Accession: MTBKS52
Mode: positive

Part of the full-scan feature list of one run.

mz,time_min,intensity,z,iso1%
156.972,0.05,9.1e0,-,-
117.936,0.08,1.9e1,-,-
112.959,0.08,1.1e1,-,-
131.932,0.09,6.1e0,-,-
196.910,0.10,2.0e0,-,-
130.968,0.12,5.7e1,-,-
191.944,0.14,2.0e0,-,-
114.082,0.15,7.1e0,-,-
100.512,0.15,4.1e0,-,-
130.970,0.16,5.0e1,-,-
186.961,0.16,3.1e1,-,-
217.866,0.16,4.1e0,-,-
128.948,0.17,3.5e1,-,-
200.999,0.18,4.1e0,-,-
107.948,0.22,1.1e1,-,-
391.288,0.22,2.0e0,-,-
112.955,0.23,8.8e0,-,-
293.863,0.25,4.1e0,-,-
115.951,0.26,8.6e0,-,-
111.971,0.26,4.1e0,-,-
235.886,0.27,3.0e0,-,-
114.967,0.28,1.0e1,-,-
130.966,0.30,4.4e1,-,-
453.768,0.30,4.9e0,-,-
107.962,0.31,9.1e0,-,-
129.048,0.31,4.1e0,-,-
179.067,0.31,3.7e0,-,-
114.948,0.31,3.5e0,-,-
125.966,0.31,3.0e0,-,-
107.953,0.32,9.1e0,-,-
195.906,0.33,5.1e0,-,-
128.040,0.33,3.0e0,-,-
128.952,0.35,4.8e1,-,-
131.972,0.36,7.0e0,-,-
135.949,0.37,1.4e1,-,-
140.952,0.37,3.0e0,-,-
101.034,0.38,5.1e0,-,-
151.078,0.38,3.0e0,-,-
107.947,0.39,6.8e0,-,-
138.975,0.40,5.1e0,-,-
